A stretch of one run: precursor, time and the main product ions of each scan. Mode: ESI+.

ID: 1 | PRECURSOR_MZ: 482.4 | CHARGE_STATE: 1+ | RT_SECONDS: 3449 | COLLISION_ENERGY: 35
283.1 71
465.0 100

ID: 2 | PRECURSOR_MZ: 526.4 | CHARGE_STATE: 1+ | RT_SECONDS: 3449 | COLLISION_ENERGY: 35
327.0 100
509.0 64

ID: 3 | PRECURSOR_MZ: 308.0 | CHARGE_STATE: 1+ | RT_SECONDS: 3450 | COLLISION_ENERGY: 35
201.8 15
207.9 5
209.0 6
243.9 54
245.0 7
265.9 41
279.9 94
290.0 9
307.9 100

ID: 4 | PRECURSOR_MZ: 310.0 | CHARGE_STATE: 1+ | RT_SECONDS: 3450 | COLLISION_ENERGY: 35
203.8 7
244.1 19
245.9 34
247.0 5
267.9 40
281.9 100
292.0 10
309.9 100

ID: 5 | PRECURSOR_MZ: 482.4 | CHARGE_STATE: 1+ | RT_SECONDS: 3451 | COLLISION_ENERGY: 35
283.1 72
465.0 100

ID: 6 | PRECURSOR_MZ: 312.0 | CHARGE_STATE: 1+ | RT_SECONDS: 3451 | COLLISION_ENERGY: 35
113.9 5
203.9 10
205.8 6
246.0 31
247.1 9
248.0 17
249.0 5
252.0 4
267.1 7
269.8 39
283.9 100
294.0 20
295.0 6
311.9 94

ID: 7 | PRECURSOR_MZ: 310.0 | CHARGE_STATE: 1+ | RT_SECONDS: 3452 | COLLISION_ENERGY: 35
201.9 6
203.9 9
243.9 17
245.9 37
247.0 4
267.8 40
281.9 100
292.1 7
309.9 98

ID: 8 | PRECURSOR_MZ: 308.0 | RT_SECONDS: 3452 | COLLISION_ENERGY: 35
174.8 5
201.9 13
209.0 5
243.9 56
245.0 10
265.9 43
279.9 100
290.0 7
307.9 100

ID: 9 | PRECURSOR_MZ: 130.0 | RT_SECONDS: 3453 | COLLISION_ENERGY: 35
83.8 26
109.8 2
121.4 2
129.8 100

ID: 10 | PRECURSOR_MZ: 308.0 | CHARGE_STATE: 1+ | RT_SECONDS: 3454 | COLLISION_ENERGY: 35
201.8 14
207.9 4
243.9 51
245.0 7
265.8 42
279.9 100
290.0 8
307.9 94

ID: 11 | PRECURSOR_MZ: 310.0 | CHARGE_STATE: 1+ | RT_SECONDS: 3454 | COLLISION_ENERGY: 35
204.1 8
243.9 16
245.9 34
247.0 4
268.0 38
281.9 93
292.1 8
309.9 100

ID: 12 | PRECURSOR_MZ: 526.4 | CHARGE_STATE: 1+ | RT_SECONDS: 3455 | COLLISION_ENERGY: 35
327.1 100
509.0 71

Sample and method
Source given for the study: Solanum lycopersicum
Mass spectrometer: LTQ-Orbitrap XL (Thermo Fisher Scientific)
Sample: tissue: fruit; dev stage: stage 2 fruit; isolate: KTP001
Study: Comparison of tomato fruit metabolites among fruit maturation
